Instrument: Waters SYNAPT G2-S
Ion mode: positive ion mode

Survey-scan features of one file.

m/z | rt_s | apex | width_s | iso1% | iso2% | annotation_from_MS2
203.0524 | 43 | 2.0e5 | 17 | - | - |
156.0422 | 43 | 3.8e4 | 17 | - | - |
202.0684 | 43 | 2.4e4 | 14 | - | - |
365.1045 | 46 | 6.4e5 | 24 | - | - |
380.0941 | 46 | 5.9e5 | 17 | - | - |
364.1204 | 46 | 1.5e5 | 24 | - | - |
162.1126 | 46 | 1.4e5 | 13 | 6 | - |
383.0785 | 46 | 7.7e4 | 17 | - | - |
118.0866 | 46 | 3.7e4 | 17 | - | - |
196.8776 | 46 | 1.5e4 | 22 | - | - |
347.0842 | 46 | 1.5e4 | 13 | - | - |
140.0684 | 46 | 1.4e4 | 17 | - | - |
246.1807 | 52 | 1.1e5 | 17 | - | - |
386.0245 | 52 | 4.1e4 | 17 | - | - |
542.1456 | 52 | 3.0e4 | 14 | - | - |
258.1094 | 60 | 6.6e4 | 16 | - | - | C8H21NO6P+
262.1278 | 60 | 1.8e4 | 43 | 16 | - |
268.0508 | 60 | 1.5e4 | 26 | - | - |
273.1072 | 60 | 1.5e4 | 21 | - | - |
291.1176 | 60 | 1.2e4 | 21 | - | - |
186.1058 | 64 | 1.2e5 | 17 | 8 | 5 |
230.0953 | 64 | 7.0e4 | 17 | 13 | - | C9H16N3O2S+
689.2075 | 64 | 7.0e4 | 17 | 25 | 7 |
588.1874 | 64 | 3.6e4 | 21 | 30 | - |
144.1021 | 64 | 2.7e4 | 17 | - | - |
127.0330 | 64 | 2.2e4 | 17 | - | - |
457.1666 | 64 | 1.4e4 | 21 | - | - |
252.0771 | 64 | 1.2e4 | 17 | - | - |
348.0693 | 67 | 4.1e5 | 24 | 11 | 2 |
136.0621 | 67 | 1.6e5 | 29 | 6 | - |
160.1331 | 67 | 1.7e4 | 30 | - | - |
370.0510 | 72 | 4.6e4 | 29 | 11 | 2 | C10H14N5NaO7P+
137.0460 | 76 | 3.7e5 | 26 | 5 | - |
152.0568 | 76 | 2.2e4 | 29 | 9 | - |
535.1614 | 76 | 1.6e4 | 26 | - | - |
119.0355 | 76 | 1.5e4 | 26 | - | - |
267.1445 | 81 | 3.2e4 | 17 | 9 | - |
371.1117 | 81 | 1.5e4 | 21 | - | - |
333.1394 | 81 | 1.3e4 | 34 | 18 | - |
371.0351 | 81 | 1.2e4 | 29 | 15 | - |
120.0811 | 85 | 2.7e5 | 24 | 8 | - |
103.0546 | 85 | 3.2e4 | 24 | 10 | - |
310.1276 | 85 | 2.7e4 | 38 | 16 | - |
136.0761 | 85 | 1.9e4 | 29 | 13 | - |
166.0864 | 85 | 1.5e4 | 24 | - | - |
119.0495 | 85 | 1.4e4 | 29 | 10 | - |
153.0408 | 90 | 4.8e4 | 21 | - | - |
426.9896 | 90 | 2.5e4 | 33 | 10 | - |
136.0144 | 90 | 1.3e4 | 21 | - | - |
110.0352 | 90 | 1.2e4 | 29 | - | - |
202.1799 | 93 | 1.5e4 | 12 | - | - |
424.1002 | 97 | 2.5e4 | 34 | 17 | 8 |
446.0822 | 97 | 1.5e4 | 29 | 19 | 9 |
123.0557 | 102 | 8.5e5 | 21 | 6 | - |
267.0572 | 102 | 6.9e4 | 29 | 10 | - |
248.1486 | 105 | 4.9e4 | 29 | 12 | - |
404.1730 | 105 | 1.3e4 | 17 | - | - |
326.1219 | 105 | 1.1e4 | 33 | 20 | - |
261.1438 | 110 | 1.0e5 | 22 | 12 | - |
240.1016 | 110 | 1.9e4 | 29 | 17 | - |
673.0874 | 110 | 1.7e4 | 38 | 33 | 11 |
306.1536 | 110 | 1.3e4 | 22 | 18 | - |
651.1098 | 114 | 1.7e5 | 29 | 23 | 18 |
635.1379 | 119 | 6.6e5 | 33 | 23 | 12 |
666.0674 | 119 | 3.7e4 | 33 | - | - |
657.1189 | 119 | 3.3e4 | 38 | 28 | 14 |
667.0729 | 119 | 2.9e4 | 33 | 34 | 40 |
613.1560 | 122 | 1.6e6 | 29 | 23 | 12 |
484.1142 | 122 | 2.9e5 | 33 | 17 | 10 |
355.0727 | 122 | 2.3e5 | 33 | 12 | 8 |
307.0819 | 122 | 2.1e5 | 29 | 24 | - |
130.0501 | 122 | 1.5e5 | 29 | 5 | 1 |
308.0868 | 122 | 7.5e4 | 29 | 7 | 3 |
267.1443 | 122 | 6.7e4 | 17 | 12 | - |
298.5686 | 122 | 6.1e4 | 29 | 29 | - |
538.1245 | 122 | 5.9e4 | 33 | 23 | 12 | C18H28N5O10S2+
275.5660 | 122 | 5.7e4 | 29 | 24 | - |
409.0826 | 122 | 5.2e4 | 33 | 18 | 11 |
359.2020 | 122 | 3.7e4 | 21 | 17 | - |
231.0429 | 122 | 3.6e4 | 33 | 13 | 5 |
595.1457 | 122 | 2.7e4 | 29 | 27 | 19 |
269.5660 | 122 | 2.5e4 | 29 | 26 | - |
243.0427 | 122 | 2.1e4 | 33 | 23 | 6 |
257.0760 | 122 | 2.1e4 | 33 | 13 | - |
506.0961 | 122 | 1.8e4 | 33 | 22 | 13 |
242.5612 | 122 | 1.8e4 | 29 | 20 | - |
326.0546 | 122 | 1.8e4 | 38 | 25 | - |
235.0200 | 122 | 1.4e4 | 33 | 11 | 11 |
179.0482 | 122 | 1.4e4 | 33 | 6 | - |
177.0328 | 122 | 1.2e4 | 33 | 9 | - |
290.0553 | 122 | 1.2e4 | 33 | 30 | - |
230.1382 | 131 | 1.8e4 | 33 | 12 | - |
276.1434 | 135 | 8.7e4 | 41 | 12 | 2 |
316.1355 | 135 | 2.9e4 | 33 | 13 | - |
258.1327 | 135 | 2.6e4 | 33 | 16 | - |
218.1381 | 139 | 1.5e4 | 29 | 14 | - |
379.1024 | 148 | 4.1e4 | 29 | 33 | - |
797.1892 | 148 | 2.4e4 | 34 | 34 | 19 |
370.0972 | 148 | 2.4e4 | 29 | 38 | - |
775.2075 | 152 | 4.7e4 | 34 | 32 | 15 |
346.0867 | 152 | 2.0e4 | 29 | 38 | - |
385.1275 | 155 | 2.6e5 | 16 | 16 | 5 | C14H21N6O5S+
136.0620 | 155 | 2.3e5 | 16 | 5 | - | C5H6N5+
407.1091 | 155 | 1.4e5 | 16 | 16 | 6 |
250.0738 | 155 | 4.7e4 | 16 | - | - |
134.0273 | 155 | 2.8e4 | 16 | - | - |
429.0906 | 155 | 2.3e4 | 16 | 18 | - |
170.0653 | 155 | 2.2e4 | 16 | - | - |
284.0803 | 155 | 2.2e4 | 16 | - | - |
423.0784 | 155 | 1.7e4 | 16 | - | - |
236.0776 | 155 | 1.2e4 | 12 | - | - |
160.0756 | 164 | 2.9e4 | 17 | - | - |
313.0509 | 168 | 2.2e4 | 29 | 14 | - |
137.0461 | 172 | 1.1e6 | 21 | 5 | - |
291.0693 | 172 | 1.1e6 | 21 | 10 | 1 | C10H12N4NaO5+
559.1484 | 172 | 7.2e5 | 17 | 21 | 4 | C20H24N8NaO10+
159.0278 | 172 | 2.6e5 | 24 | 5 | - |
307.0432 | 172 | 1.5e5 | 24 | 11 | 7 |
422.1002 | 172 | 3.3e4 | 17 | - | - |
654.1832 | 172 | 2.9e4 | 17 | 25 | 12 |
119.0355 | 172 | 2.9e4 | 21 | 6 | - |
269.0875 | 172 | 2.5e4 | 17 | 13 | - |
110.0353 | 172 | 2.3e4 | 21 | - | - |
356.0792 | 172 | 1.5e4 | 17 | - | - |
556.1391 | 172 | 1.4e4 | 21 | - | - |
290.0584 | 172 | 1.4e4 | 17 | 28 | - |
224.0382 | 172 | 1.3e4 | 17 | - | - |
262.9856 | 172 | 1.3e4 | 21 | 25 | - |
581.1300 | 172 | 1.2e4 | 17 | 24 | - |
590.0776 | 172 | 1.2e4 | 17 | - | - |
220.9978 | 172 | 1.2e4 | 24 | 10 | - |
591.0841 | 172 | 1.2e4 | 17 | - | - |
152.0568 | 177 | 3.6e4 | 16 | - | - |
306.0799 | 177 | 1.7e4 | 16 | - | - |
262.1644 | 181 | 2.3e4 | 17 | - | - |
348.0692 | 184 | 1.8e4 | 16 | - | - |
136.0622 | 189 | 3.3e5 | 29 | 6 | - | C5H6N5+
268.1033 | 189 | 2.0e5 | 14 | - | - |
314.1831 | 189 | 2.5e4 | 17 | - | - |
292.2010 | 189 | 2.4e4 | 17 | - | - |
367.1485 | 189 | 2.1e4 | 17 | - | - |
120.0812 | 193 | 6.2e5 | 17 | 8 | - |
453.1211 | 193 | 3.8e5 | 14 | - | - | C16H22N4NaO10+
103.0546 | 193 | 7.3e4 | 17 | 9 | - |
588.1076 | 193 | 6.5e4 | 17 | 17 | 4 |
610.0895 | 193 | 3.5e4 | 17 | 22 | - |
166.0864 | 193 | 2.7e4 | 17 | 11 | - |
210.0499 | 198 | 2.9e4 | 22 | 10 | - |
250.0930 | 201 | 5.0e5 | 17 | 10 | - |
153.0410 | 201 | 1.0e5 | 12 | - | - |
417.2438 | 201 | 4.6e4 | 24 | 20 | - |
668.1526 | 206 | 2.0e4 | 16 | - | - |
334.5803 | 206 | 1.4e4 | 16 | - | - |
188.0706 | 210 | 2.5e5 | 21 | 12 | 1 |
146.0603 | 210 | 1.4e5 | 21 | 8 | - |
464.0794 | 210 | 4.7e4 | 17 | - | - | 2-[[9-[(2S,3S,4R,5R)-3,4-dihydroxy-5-(phosphonooxymethyl)oxolan-2-yl]purin-6-yl]amino]butanedioic acid, C14H18N5O11P [M+H]+
144.0810 | 210 | 3.9e4 | 21 | 11 | - |
118.0656 | 210 | 3.7e4 | 21 | - | - |
401.2126 | 210 | 2.4e4 | 12 | - | - |
170.0601 | 210 | 1.9e4 | 21 | - | - |
249.0608 | 210 | 1.9e4 | 21 | 13 | - |
476.2752 | 210 | 1.7e4 | 17 | 40 | - |
227.0787 | 210 | 1.6e4 | 21 | 13 | - |
486.0612 | 210 | 1.3e4 | 26 | - | - |
612.2963 | 210 | 1.2e4 | 29 | 31 | 8 |
310.1273 | 219 | 8.6e4 | 14 | 16 | - |
350.1196 | 219 | 2.3e4 | 17 | - | - |
130.0501 | 219 | 2.0e4 | 29 | - | - |
292.1170 | 219 | 1.8e4 | 14 | - | - |
404.1598 | 222 | 2.1e5 | 14 | - | - |
382.1779 | 222 | 7.7e4 | 14 | - | - |
459.1459 | 222 | 5.1e4 | 14 | - | - |
588.1876 | 222 | 4.5e4 | 14 | - | - |
338.1883 | 222 | 4.2e4 | 21 | - | - |
294.5978 | 222 | 4.0e4 | 14 | - | - |
250.0927 | 239 | 8.6e5 | 17 | 11 | - |
136.0621 | 239 | 4.0e5 | 17 | 6 | - |
550.1241 | 248 | 1.2e4 | 29 | - | - |
404.1597 | 252 | 2.7e5 | 14 | 19 | 6 |
382.1778 | 252 | 1.1e5 | 14 | 20 | - |
338.1883 | 252 | 6.0e4 | 14 | 19 | - |
420.1333 | 252 | 3.6e4 | 17 | 20 | - |
232.1536 | 252 | 3.0e4 | 14 | 12 | - |
317.0919 | 252 | 1.5e4 | 17 | - | - |
185.0976 | 252 | 1.4e4 | 35 | - | - |
186.1057 | 252 | 1.2e4 | 17 | - | - |
173.1282 | 257 | 1.3e4 | 12 | - | - |
217.1044 | 257 | 1.2e4 | 17 | - | - |
368.0930 | 260 | 8.6e4 | 14 | - | - |
390.0747 | 260 | 5.0e4 | 14 | - | - |
239.0513 | 260 | 3.1e4 | 14 | - | - |
252.0725 | 260 | 3.1e4 | 17 | - | - |
191.0483 | 260 | 2.3e4 | 14 | - | - |
188.0705 | 265 | 8.3e5 | 16 | 10 | - |
146.0602 | 265 | 4.5e5 | 16 | - | - |
144.0810 | 265 | 1.3e5 | 16 | - | - |
118.0654 | 265 | 1.2e5 | 16 | - | - |
170.0601 | 265 | 5.6e4 | 16 | - | - |
227.0787 | 265 | 4.1e4 | 16 | - | - |
249.0605 | 265 | 3.6e4 | 16 | 13 | - |
207.1126 | 265 | 1.3e4 | 16 | - | - |
824.1078 | 265 | 1.2e4 | 35 | 38 | - |
830.1236 | 265 | 1.2e4 | 42 | 33 | - |
786.1600 | 269 | 7.1e4 | 38 | 31 | 7 |
808.1415 | 269 | 5.0e4 | 38 | 34 | 9 |
664.1684 | 273 | 5.0e5 | 16 | 23 | 12 |
686.1501 | 273 | 1.5e5 | 16 | 25 | - |
348.0689 | 273 | 4.3e4 | 47 | 12 | - |
702.1164 | 273 | 3.0e4 | 16 | - | - |
437.1504 | 273 | 2.9e4 | 16 | - | - |
708.1315 | 273 | 2.7e4 | 16 | - | - |
283.5999 | 273 | 2.4e4 | 16 | 28 | - |
717.0795 | 273 | 2.2e4 | 16 | - | - |
351.5613 | 273 | 2.2e4 | 16 | - | - |
130.0500 | 273 | 1.4e4 | 16 | - | - |
417.2438 | 278 | 2.2e5 | 21 | - | - |
439.0992 | 278 | 4.3e4 | 47 | 20 | 4 |
592.8061 | 281 | 2.4e4 | 17 | 74 | - |
615.3454 | 281 | 1.7e4 | 17 | - | - |
528.8208 | 281 | 1.6e4 | 17 | - | - |
410.5661 | 281 | 1.6e4 | 17 | 59 | - |
304.1745 | 299 | 2.4e5 | 17 | - | - |
290.1586 | 299 | 2.0e4 | 17 | - | - |
229.1539 | 299 | 1.4e4 | 21 | - | - |
675.7717 | 302 | 5.2e4 | 16 | 76 | - |
664.7813 | 302 | 5.2e4 | 16 | 75 | - |
207.1125 | 302 | 2.0e4 | 17 | - | - |
687.7691 | 302 | 1.9e4 | 21 | 63 | - |
246.1693 | 307 | 1.6e4 | 17 | - | - |
648.2930 | 311 | 3.9e4 | 17 | - | - | C33H39FN7O6+
626.3095 | 311 | 1.2e4 | 22 | 40 | - |
136.0620 | 316 | 1.2e5 | 17 | - | - |
497.1127 | 316 | 1.3e4 | 30 | 43 | - |
305.1573 | 320 | 1.5e4 | 17 | - | - |
622.3215 | 325 | 3.3e4 | 16 | - | - |
622.0702 | 325 | 2.3e4 | 16 | 94 | - |
279.6849 | 328 | 1.5e4 | 26 | - | - |
480.7744 | 332 | 1.6e4 | 25 | 46 | - |
654.3360 | 332 | 1.3e4 | 17 | - | - |
246.1695 | 341 | 2.7e4 | 17 | 13 | - |
305.1567 | 346 | 3.8e4 | 17 | - | - |
492.1446 | 346 | 1.3e4 | 17 | - | - |
494.0144 | 350 | 1.3e4 | 12 | - | - |
786.1599 | 355 | 4.1e4 | 51 | 30 | 8 |
439.0993 | 355 | 3.1e4 | 55 | - | - |
348.0689 | 355 | 2.8e4 | 55 | - | - |
808.1417 | 355 | 2.3e4 | 51 | 33 | - |
432.0851 | 358 | 7.9e4 | 12 | - | - |
622.3210 | 358 | 1.7e4 | 12 | - | - |
136.0619 | 358 | 1.5e4 | 55 | - | - |
511.2647 | 358 | 1.2e4 | 25 | 72 | - |
435.2042 | 367 | 4.0e4 | 21 | 26 | - |
457.1096 | 376 | 1.3e4 | 17 | - | - |
285.0972 | 379 | 2.2e4 | 56 | 20 | - |
767.3948 | 388 | 1.3e4 | 12 | - | - |
789.3775 | 388 | 1.2e4 | 12 | - | - |
377.1439 | 414 | 1.1e5 | 12 | - | - |
399.1260 | 414 | 7.1e4 | 12 | - | - |
630.7221 | 418 | 1.3e4 | 17 | - | - |
428.1876 | 421 | 1.5e4 | 12 | - | - |
630.9226 | 421 | 1.4e4 | 21 | - | - |
777.8778 | 427 | 4.6e4 | 26 | 56 | - |
777.6275 | 427 | 2.5e4 | 30 | 140 | - |
619.3329 | 427 | 1.4e4 | 26 | - | - |
234.1482 | 435 | 3.9e4 | 17 | - | - |
616.2972 | 439 | 1.3e4 | 14 | 41 | - |
758.9666 | 444 | 8.1e4 | 26 | - | - |
758.7661 | 444 | 7.7e4 | 26 | 11 | - |
759.1665 | 444 | 6.2e4 | 25 | - | - |
758.5661 | 444 | 3.7e4 | 21 | 48 | - |
759.3663 | 444 | 3.6e4 | 42 | 8 | - |
683.9179 | 451 | 3.1e4 | 12 | - | - |
683.7751 | 451 | 2.4e4 | 12 | - | - |
684.2035 | 451 | 2.0e4 | 30 | - | - |
797.7341 | 451 | 1.6e4 | 12 | - | - |
797.9038 | 451 | 1.4e4 | 26 | - | - |
684.3437 | 451 | 1.2e4 | 39 | - | - |
660.6240 | 456 | 1.5e5 | 26 | - | - |
679.0615 | 456 | 1.5e5 | 26 | - | - |
679.2044 | 456 | 1.3e5 | 26 | - | - |
678.9184 | 456 | 1.2e5 | 26 | - | - |
679.3481 | 456 | 1.0e5 | 26 | - | - |
770.7273 | 456 | 1.0e5 | 26 | - | - |
792.0703 | 456 | 7.5e4 | 26 | - | - |
661.1970 | 456 | 7.4e4 | 26 | - | - |
709.9288 | 456 | 6.9e4 | 14 | - | - |
710.0725 | 456 | 6.8e4 | 14 | - | - |
679.4905 | 456 | 6.1e4 | 26 | - | - |
791.9030 | 456 | 6.1e4 | 34 | 111 | - |
594.3046 | 456 | 6.0e4 | 26 | - | - |
710.2151 | 456 | 5.4e4 | 14 | - | - |
594.4301 | 456 | 5.3e4 | 26 | - | - |
709.7858 | 456 | 5.1e4 | 18 | - | - |
792.4041 | 456 | 5.1e4 | 26 | - | - |
678.7751 | 456 | 5.0e4 | 26 | - | - |
661.3405 | 456 | 4.6e4 | 26 | - | - |
594.5556 | 456 | 3.4e4 | 26 | - | - |
710.3564 | 456 | 3.3e4 | 14 | - | - |
679.6335 | 456 | 3.3e4 | 26 | - | - |
828.0825 | 456 | 3.3e4 | 26 | 84 | - |
670.9160 | 456 | 2.8e4 | 35 | - | - |
827.9161 | 456 | 2.6e4 | 30 | 117 | - |
671.0586 | 456 | 2.5e4 | 26 | - | - |
642.3314 | 456 | 2.2e4 | 26 | - | - |
791.7357 | 456 | 2.2e4 | 26 | 75 | - |
546.7874 | 456 | 2.2e4 | 23 | - | - |
621.3154 | 456 | 2.1e4 | 18 | - | - |
621.4387 | 456 | 2.1e4 | 26 | - | - |
709.6423 | 456 | 1.9e4 | 39 | - | - |
546.6195 | 456 | 1.9e4 | 23 | 83 | - |
671.2007 | 456 | 1.9e4 | 18 | - | - |
637.3088 | 456 | 1.8e4 | 18 | - | - |
642.4760 | 456 | 1.8e4 | 14 | - | - |
702.3539 | 456 | 1.7e4 | 30 | - | - |
666.3293 | 456 | 1.7e4 | 21 | - | - |
658.8336 | 456 | 1.7e4 | 35 | 70 | - |
710.5003 | 456 | 1.6e4 | 14 | - | - |
621.1894 | 456 | 1.5e4 | 26 | - | - |
621.5644 | 456 | 1.5e4 | 34 | - | - |
671.3424 | 456 | 1.4e4 | 14 | - | - |
642.1889 | 456 | 1.4e4 | 18 | - | - |
546.4525 | 456 | 1.2e4 | 23 | - | - |
695.3496 | 456 | 1.2e4 | 30 | - | - |
681.3537 | 465 | 1.4e4 | 30 | 54 | - |
798.0698 | 465 | 1.2e4 | 26 | - | - |
660.7674 | 469 | 1.9e5 | 30 | - | - |
660.9106 | 469 | 1.8e5 | 30 | - | - |
661.0538 | 469 | 1.2e5 | 26 | - | - |
770.5607 | 469 | 8.3e4 | 26 | 118 | - |
578.2975 | 469 | 8.0e4 | 34 | - | - |
578.4233 | 469 | 7.5e4 | 26 | - | - |
660.4814 | 469 | 6.5e4 | 26 | 29 | - |
578.1722 | 469 | 6.4e4 | 26 | 52 | - |
771.0617 | 469 | 6.3e4 | 26 | - | - |
578.5484 | 469 | 4.9e4 | 26 | - | - |
594.1789 | 469 | 3.6e4 | 26 | 52 | - |
770.3929 | 469 | 3.6e4 | 26 | - | - |
578.0468 | 469 | 2.9e4 | 23 | - | - |
578.7982 | 469 | 1.9e4 | 21 | - | - |
594.0545 | 469 | 1.6e4 | 23 | - | - |
642.6179 | 469 | 1.4e4 | 23 | - | - |
679.5547 | 469 | 1.3e4 | 18 | - | - |
566.0448 | 469 | 1.3e4 | 21 | - | - |
594.8058 | 469 | 1.3e4 | 26 | - | - |
702.0689 | 469 | 1.3e4 | 26 | - | - |
592.9273 | 469 | 1.3e4 | 21 | - | - |
551.2879 | 469 | 1.2e4 | 26 | - | - |
677.3423 | 469 | 1.2e4 | 34 | - | - |
565.5990 | 474 | 3.3e4 | 16 | - | - |
566.2681 | 474 | 1.7e4 | 30 | - | - |
758.9661 | 490 | 2.2e5 | 17 | - | - |
758.7664 | 490 | 2.0e5 | 17 | 13 | - |
759.1668 | 490 | 1.8e5 | 17 | - | - |
759.3661 | 490 | 1.1e5 | 17 | - | - |
759.5673 | 490 | 5.7e4 | 17 | - | - |
688.3485 | 490 | 1.3e4 | 34 | - | - |
793.3816 | 495 | 1.6e4 | 26 | - | - |
793.5765 | 495 | 1.2e4 | 12 | - | - |
841.1035 | 499 | 1.2e4 | 26 | 148 | - |
316.2108 | 508 | 3.1e4 | 16 | - | - |
797.4040 | 508 | 1.3e4 | 21 | - | - |
687.3433 | 520 | 1.5e4 | 34 | - | - |
848.3993 | 525 | 1.7e4 | 26 | 25 | - |
234.1481 | 534 | 2.2e4 | 17 | - | - |
273.1664 | 537 | 1.2e4 | 21 | - | - |
673.3596 | 541 | 1.2e4 | 16 | - | - |
750.5970 | 546 | 3.8e4 | 14 | - | - |
750.3949 | 546 | 3.7e4 | 14 | - | - |
750.9962 | 546 | 1.8e4 | 14 | - | - |
784.3516 | 567 | 1.6e4 | 12 | - | - |
580.2943 | 576 | 1.8e4 | 21 | - | - |
833.4052 | 576 | 1.4e4 | 22 | - | - |
845.4099 | 580 | 2.0e4 | 27 | - | - |
839.4009 | 585 | 4.9e4 | 31 | - | - |
808.6943 | 585 | 4.0e4 | 22 | - | - |
808.8432 | 585 | 3.9e4 | 22 | - | - |
808.8938 | 585 | 3.8e4 | 26 | - | - |
808.9443 | 585 | 3.7e4 | 22 | - | - |
763.3656 | 585 | 3.7e4 | 27 | - | - |
808.6426 | 585 | 3.2e4 | 18 | - | - |
756.1270 | 585 | 2.9e4 | 18 | - | - |
835.2544 | 585 | 2.7e4 | 27 | - | - |
808.9948 | 585 | 2.6e4 | 18 | - | - |
835.1471 | 585 | 2.6e4 | 27 | - | - |
770.3747 | 585 | 2.2e4 | 31 | - | - |
766.8765 | 585 | 2.1e4 | 22 | 64 | - |
835.0954 | 585 | 2.1e4 | 22 | - | - |
770.2810 | 585 | 2.0e4 | 27 | - | - |
767.1284 | 585 | 1.8e4 | 22 | - | - |
807.3875 | 585 | 1.7e4 | 38 | 71 | - |
806.3971 | 585 | 1.3e4 | 40 | - | - |
808.7942 | 589 | 4.5e4 | 22 | - | - |
808.7434 | 589 | 3.9e4 | 22 | - | - |
799.3810 | 589 | 3.2e4 | 22 | - | - |
832.3988 | 589 | 2.9e4 | 22 | - | - |
755.8773 | 589 | 2.3e4 | 22 | 91 | - |
803.6943 | 589 | 2.0e4 | 27 | - | - |
783.3713 | 589 | 1.9e4 | 31 | - | - |
770.1850 | 589 | 1.8e4 | 22 | 79 | - |
808.5933 | 589 | 1.8e4 | 36 | 104 | - |
